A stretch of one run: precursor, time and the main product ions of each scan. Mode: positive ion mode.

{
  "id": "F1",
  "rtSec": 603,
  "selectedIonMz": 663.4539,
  "mz": [100.082, 307.107, 326.716, 327.076, 328.076, 379.137, 383.149, 384.148, 439.198, 440.208, 495.263, 496.271, 497.279, 551.325, 552.331, 553.336, 606.915, 607.401, 608.408, 609.385, 661.039, 663.457],
  "intensity": [3, 6, 6, 23, 6, 4, 20, 8, 25, 12, 28, 25, 4, 36, 18, 7, 3, 21, 11, 4, 4, 100]
}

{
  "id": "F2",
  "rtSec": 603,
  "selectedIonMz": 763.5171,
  "mz": [101.071, 102.075, 262.117, 303.209, 325.232, 388.937, 402.259, 425.213, 461.309, 474.312, 496.346, 547.855, 593.305, 625.394, 638.418, 671.476, 705.814, 706.141, 706.488, 706.803, 706.847, 716.473],
  "intensity": [100, 9, 13, 9, 9, 12, 16, 11, 9, 11, 10, 10, 12, 10, 15, 13, 12, 22, 28, 17, 19, 9]
}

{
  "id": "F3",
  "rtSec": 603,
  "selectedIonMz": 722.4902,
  "mz": [383.144, 439.204, 495.271, 496.270, 551.327, 607.393, 663.451, 664.457, 685.435, 686.441, 719.016, 720.823],
  "intensity": [8, 12, 8, 5, 10, 8, 19, 9, 100, 30, 4, 13]
}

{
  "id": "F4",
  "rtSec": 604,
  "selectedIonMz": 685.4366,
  "mz": [685.318, 685.436],
  "intensity": [1, 100]
}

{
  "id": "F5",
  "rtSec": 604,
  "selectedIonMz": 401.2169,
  "mz": [115.963, 137.095, 147.118, 158.943, 197.039, 222.009, 228.894, 278.079, 280.078, 311.020, 312.929, 324.744, 336.992, 352.681, 353.176, 353.674, 354.180, 380.699, 382.211, 389.702, 399.258, 399.306],
  "intensity": [9, 6, 11, 6, 6, 9, 7, 16, 14, 7, 6, 8, 8, 39, 29, 26, 18, 8, 7, 22, 7, 100]
}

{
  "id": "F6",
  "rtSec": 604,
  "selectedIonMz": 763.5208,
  "mz": [96.925, 98.072, 100.110, 101.070, 117.088, 175.134, 278.939, 281.191, 293.192, 294.171, 307.169, 312.703, 327.008, 365.260, 387.226, 447.292, 706.143, 706.820, 760.012, 760.196, 761.768, 763.517],
  "intensity": [7, 10, 8, 100, 11, 8, 7, 9, 7, 7, 8, 8, 7, 6, 7, 7, 10, 15, 7, 7, 8, 13]
}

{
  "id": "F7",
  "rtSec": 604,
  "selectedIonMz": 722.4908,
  "mz": [383.146, 439.202, 495.267, 496.275, 551.327, 607.391, 663.456, 664.457, 685.436, 686.439, 720.826],
  "intensity": [7, 10, 12, 5, 15, 8, 20, 7, 100, 17, 6]
}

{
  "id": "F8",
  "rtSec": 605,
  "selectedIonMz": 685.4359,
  "mz": [685.287, 685.436],
  "intensity": [1, 100]
}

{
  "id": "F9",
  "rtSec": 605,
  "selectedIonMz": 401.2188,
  "mz": [82.946, 117.958, 210.906, 222.017, 222.044, 241.086, 262.045, 279.074, 334.011, 345.160, 352.678, 353.681, 357.991, 360.191, 374.688, 380.973, 381.699, 382.711, 389.710, 390.216, 397.952, 399.309],
  "intensity": [7, 17, 6, 6, 9, 6, 19, 8, 9, 8, 72, 7, 14, 6, 9, 7, 6, 9, 22, 8, 8, 100]
}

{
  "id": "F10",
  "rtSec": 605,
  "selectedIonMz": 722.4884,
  "mz": [383.141, 439.204, 495.267, 551.331, 552.333, 607.389, 663.455, 664.455, 685.436, 686.436],
  "intensity": [5, 10, 13, 8, 6, 7, 21, 8, 100, 28]
}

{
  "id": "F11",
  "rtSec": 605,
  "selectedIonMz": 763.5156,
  "mz": [101.070, 102.070, 115.074, 117.088, 137.106, 261.209, 264.166, 277.168, 287.947, 293.199, 327.074, 373.917, 389.247, 402.265, 454.656, 473.309, 495.307, 699.981, 706.150, 706.494, 723.091, 760.171],
  "intensity": [100, 7, 5, 7, 5, 7, 7, 6, 6, 5, 5, 4, 8, 5, 9, 7, 5, 5, 7, 7, 6, 5]
}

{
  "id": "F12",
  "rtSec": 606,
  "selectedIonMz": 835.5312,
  "mz": [173.078, 832.897, 833.230, 833.569, 833.926],
  "intensity": [100, 7, 13, 14, 5]
}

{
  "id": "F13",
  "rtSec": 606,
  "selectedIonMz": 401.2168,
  "mz": [80.945, 117.958, 123.040, 128.963, 148.960, 176.959, 189.128, 190.898, 207.009, 211.097, 226.025, 237.116, 266.900, 278.076, 287.956, 292.968, 311.950, 352.684, 353.176, 358.995, 378.004, 399.307],
  "intensity": [7, 7, 11, 7, 10, 8, 7, 7, 7, 11, 7, 11, 7, 8, 8, 7, 9, 20, 20, 8, 8, 100]
}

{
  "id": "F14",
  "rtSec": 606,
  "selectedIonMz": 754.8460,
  "mz": [99.082, 175.132, 191.970, 197.114, 272.177, 317.191, 329.193, 379.742, 380.229, 401.751, 438.287, 508.066, 569.390, 663.557, 687.322, 709.705, 710.233, 710.486, 711.479, 733.855, 753.036, 754.843],
  "intensity": [37, 37, 24, 29, 21, 23, 34, 23, 27, 22, 21, 30, 22, 22, 24, 30, 35, 27, 25, 30, 24, 100]
}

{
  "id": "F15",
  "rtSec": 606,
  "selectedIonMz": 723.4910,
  "mz": [495.271, 607.390, 663.460, 664.457, 685.437, 686.438, 720.832, 721.157, 721.825],
  "intensity": [7, 5, 12, 8, 100, 30, 4, 5, 4]
}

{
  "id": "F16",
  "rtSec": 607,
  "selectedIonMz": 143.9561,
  "mz": [121.965, 131.961],
  "intensity": [100, 66]
}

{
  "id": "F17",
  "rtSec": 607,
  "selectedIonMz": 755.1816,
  "mz": [87.046, 108.084, 186.124, 201.111, 243.174, 247.826, 323.143, 326.718, 380.244, 388.242, 468.303, 485.676, 505.336, 569.612, 662.639, 674.940, 683.759, 686.444, 713.730, 752.481, 753.663, 755.182],
  "intensity": [7, 8, 9, 9, 8, 7, 7, 7, 9, 7, 8, 8, 10, 8, 8, 7, 7, 8, 8, 7, 9, 100]
}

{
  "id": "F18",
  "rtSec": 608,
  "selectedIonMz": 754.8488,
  "mz": [117.090, 168.039, 181.077, 186.126, 190.979, 215.140, 223.091, 253.113, 266.977, 267.244, 384.971, 421.029, 438.253, 457.206, 459.029, 459.284, 589.657, 743.498, 752.267, 752.522, 753.039, 754.841],
  "intensity": [31, 20, 18, 44, 22, 19, 20, 19, 20, 18, 23, 20, 19, 20, 20, 25, 25, 19, 23, 39, 28, 100]
}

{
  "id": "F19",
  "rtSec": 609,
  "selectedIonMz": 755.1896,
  "mz": [157.113, 195.799, 218.929, 263.140, 305.869, 329.163, 367.244, 395.255, 429.280, 447.294, 463.306, 496.831, 502.815, 545.348, 574.017, 710.225, 740.499, 751.508, 751.846, 752.023, 752.537, 755.184],
  "intensity": [11, 13, 9, 9, 9, 14, 9, 9, 9, 9, 9, 10, 11, 12, 9, 9, 10, 16, 9, 13, 9, 100]
}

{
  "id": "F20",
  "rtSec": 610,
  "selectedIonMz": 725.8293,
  "mz": [91.057, 155.068, 157.078, 179.064, 196.126, 216.958, 247.153, 277.182, 365.180, 386.989, 570.368, 607.390, 665.354, 685.440, 686.438, 695.348, 721.747, 723.153, 723.291, 723.796, 723.988, 725.834],
  "intensity": [9, 9, 8, 11, 13, 9, 8, 8, 8, 9, 9, 8, 8, 100, 57, 9, 8, 13, 22, 10, 8, 63]
}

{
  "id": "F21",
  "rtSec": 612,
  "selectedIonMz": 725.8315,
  "mz": [177.123, 209.074, 224.166, 228.813, 315.205, 364.244, 493.986, 495.265, 545.875, 584.397, 664.452, 681.610, 685.379, 685.436, 686.442, 687.445, 706.811, 709.980, 713.729, 723.288, 723.494, 725.832],
  "intensity": [10, 10, 11, 12, 12, 11, 11, 12, 12, 11, 13, 13, 15, 100, 53, 24, 11, 11, 13, 11, 18, 100]
}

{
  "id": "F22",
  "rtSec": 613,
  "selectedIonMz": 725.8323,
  "mz": [84.056, 108.086, 179.118, 180.982, 195.803, 221.077, 233.175, 262.193, 383.251, 466.295, 575.492, 685.430, 686.446, 690.811, 721.559, 723.388, 723.504, 723.668, 723.835, 724.006, 724.257, 725.834],
  "intensity": [15, 14, 11, 11, 11, 16, 19, 12, 14, 14, 11, 78, 25, 12, 13, 15, 32, 12, 27, 14, 26, 100]
}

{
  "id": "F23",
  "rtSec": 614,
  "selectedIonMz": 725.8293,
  "mz": [172.113, 215.157, 217.105, 237.105, 245.087, 325.219, 355.205, 380.259, 415.965, 447.298, 560.775, 607.391, 685.432, 685.489, 686.438, 721.962, 722.167, 723.305, 723.362, 723.487, 723.954, 725.829],
  "intensity": [8, 6, 8, 6, 5, 6, 6, 6, 6, 7, 6, 6, 57, 7, 19, 7, 8, 13, 8, 8, 7, 100]
}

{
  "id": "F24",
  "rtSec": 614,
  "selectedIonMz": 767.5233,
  "mz": [101.070, 173.077, 217.113, 237.157, 254.179, 305.112, 316.981, 332.023, 358.703, 359.246, 364.248, 370.257, 411.285, 543.222, 554.353, 582.862, 652.960, 661.621, 727.448, 758.111, 765.530, 767.524],
  "intensity": [66, 35, 45, 40, 45, 39, 48, 48, 35, 48, 34, 53, 33, 31, 51, 30, 31, 30, 34, 34, 41, 100]
}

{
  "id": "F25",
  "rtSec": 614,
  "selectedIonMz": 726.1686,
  "mz": [155.052, 249.136, 286.848, 329.139, 341.151, 386.252, 443.259, 487.343, 507.325, 664.487, 672.145, 685.443, 686.444, 687.448, 688.875, 709.724, 723.429, 723.489, 723.744, 724.015, 724.518, 726.159],
  "intensity": [9, 9, 12, 9, 9, 9, 10, 9, 12, 10, 10, 58, 13, 12, 9, 9, 12, 29, 13, 9, 13, 100]
}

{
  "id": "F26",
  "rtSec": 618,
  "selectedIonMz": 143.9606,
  "mz": [101.999, 115.962, 121.965, 122.973, 131.960, 132.961],
  "intensity": [4, 7, 100, 4, 68, 6]
}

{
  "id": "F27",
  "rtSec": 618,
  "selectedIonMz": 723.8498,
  "mz": [108.084, 115.071, 166.128, 308.304, 389.259, 436.260, 438.277, 439.281, 496.311, 496.825, 611.861, 638.027, 672.932, 682.817, 684.966, 685.347, 685.434, 686.423, 718.490, 719.754, 720.500, 721.473],
  "intensity": [39, 40, 45, 36, 63, 42, 69, 37, 42, 43, 37, 42, 49, 37, 45, 42, 100, 46, 45, 54, 37, 49]
}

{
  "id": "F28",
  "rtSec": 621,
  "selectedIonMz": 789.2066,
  "mz": [82.949, 117.085, 147.120, 193.091, 226.960, 229.104, 253.162, 359.225, 402.776, 438.263, 447.286, 493.665, 506.993, 511.082, 612.414, 621.418, 685.463, 768.317, 779.300, 786.538, 787.224, 789.208],
  "intensity": [7, 7, 8, 11, 10, 10, 8, 10, 9, 9, 8, 9, 9, 8, 8, 8, 11, 9, 10, 24, 21, 100]
}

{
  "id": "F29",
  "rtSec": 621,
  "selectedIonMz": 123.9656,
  "mz": [83.062, 115.963, 123.962],
  "intensity": [56, 38, 100]
}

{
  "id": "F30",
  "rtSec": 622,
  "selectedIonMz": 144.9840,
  "mz": [121.965, 131.961, 132.960, 144.982],
  "intensity": [100, 52, 5, 47]
}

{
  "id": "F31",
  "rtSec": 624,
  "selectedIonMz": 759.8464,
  "mz": [81.035, 97.060, 228.994, 247.827, 304.979, 315.708, 324.020, 418.291, 435.277, 507.008, 602.104, 701.222, 719.051, 753.387, 756.856, 757.037, 757.592, 757.621, 757.927, 758.212, 758.320, 759.856],
  "intensity": [9, 10, 10, 19, 11, 10, 10, 11, 9, 14, 10, 9, 12, 14, 11, 10, 14, 15, 17, 25, 15, 100]
}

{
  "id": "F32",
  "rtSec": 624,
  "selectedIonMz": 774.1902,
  "mz": [170.090, 173.078, 193.076, 217.121, 255.021, 321.886, 347.189, 446.288, 467.312, 494.591, 511.342, 512.698, 598.953, 620.072, 731.229, 758.014, 760.517, 770.115, 770.775, 771.283, 772.532, 774.195],
  "intensity": [17, 13, 13, 14, 13, 15, 15, 13, 12, 23, 15, 19, 15, 13, 12, 13, 17, 18, 13, 14, 14, 100]
}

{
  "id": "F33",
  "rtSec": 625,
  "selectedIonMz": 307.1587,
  "mz": [305.157, 307.155],
  "intensity": [100, 14]
}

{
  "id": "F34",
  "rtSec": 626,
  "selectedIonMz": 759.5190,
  "mz": [87.041, 115.868, 196.126, 215.815, 293.699, 307.707, 392.651, 395.246, 432.273, 437.288, 467.799, 473.951, 493.665, 519.046, 710.012, 734.208, 743.464, 743.892, 749.116, 756.525, 757.270, 759.523],
  "intensity": [10, 8, 8, 8, 8, 10, 11, 8, 9, 10, 8, 11, 8, 9, 8, 9, 10, 10, 9, 9, 9, 100]
}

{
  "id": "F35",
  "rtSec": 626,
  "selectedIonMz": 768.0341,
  "mz": [101.091, 215.084, 272.900, 277.063, 283.267, 378.315, 380.257, 394.246, 395.269, 426.966, 435.287, 453.321, 459.214, 570.711, 661.043, 670.442, 690.980, 720.831, 764.530, 764.773, 766.421, 768.032],
  "intensity": [8, 10, 8, 10, 7, 10, 10, 7, 8, 7, 10, 17, 10, 8, 9, 9, 8, 9, 9, 14, 14, 100]
}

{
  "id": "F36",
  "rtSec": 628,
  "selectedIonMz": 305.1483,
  "mz": [90.977, 123.120, 154.991, 203.056, 244.876, 265.139, 275.150, 284.901, 303.148],
  "intensity": [36, 64, 72, 48, 38, 50, 42, 42, 100]
}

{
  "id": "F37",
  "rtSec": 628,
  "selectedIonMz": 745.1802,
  "mz": [80.948, 99.079, 184.904, 186.124, 235.158, 237.123, 251.186, 272.177, 313.726, 427.263, 460.133, 542.283, 611.007, 632.867, 699.992, 719.139, 741.859, 742.150, 743.250, 743.347, 743.490, 745.185],
  "intensity": [8, 8, 8, 9, 12, 12, 10, 11, 9, 13, 8, 11, 8, 10, 9, 9, 11, 9, 15, 10, 16, 100]
}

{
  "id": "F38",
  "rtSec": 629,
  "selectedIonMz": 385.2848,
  "mz": [101.068, 121.062, 163.069, 167.042, 255.119, 267.147, 316.025, 325.085, 326.311, 337.119, 383.281],
  "intensity": [45, 62, 47, 40, 80, 67, 55, 57, 52, 47, 100]
}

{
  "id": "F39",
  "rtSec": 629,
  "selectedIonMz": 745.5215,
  "mz": [117.092, 211.101, 217.099, 224.170, 408.266, 415.167, 444.053, 447.295, 449.330, 461.498, 466.296, 483.249, 522.114, 550.927, 579.373, 679.906, 708.502, 720.645, 740.318, 742.512, 743.841, 745.515],
  "intensity": [21, 16, 26, 13, 14, 16, 14, 17, 13, 17, 15, 20, 18, 14, 14, 17, 17, 17, 14, 17, 14, 100]
}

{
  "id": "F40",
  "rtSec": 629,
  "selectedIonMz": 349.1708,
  "mz": [134.119, 135.001, 165.975, 192.111, 202.107, 215.014, 253.136, 254.141, 263.126, 265.099, 283.007, 290.064, 303.137, 347.177],
  "intensity": [33, 24, 50, 33, 33, 33, 26, 35, 22, 29, 26, 29, 32, 100]
}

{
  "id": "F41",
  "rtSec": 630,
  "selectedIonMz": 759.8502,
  "mz": [115.075, 182.078, 184.883, 262.127, 268.939, 273.189, 293.192, 351.228, 402.252, 418.285, 460.996, 493.665, 495.822, 609.422, 610.096, 719.482, 756.462, 757.692, 757.726, 757.862, 758.197, 759.853],
  "intensity": [8, 7, 7, 6, 7, 6, 7, 7, 6, 6, 7, 6, 6, 6, 7, 8, 8, 6, 6, 18, 10, 100]
}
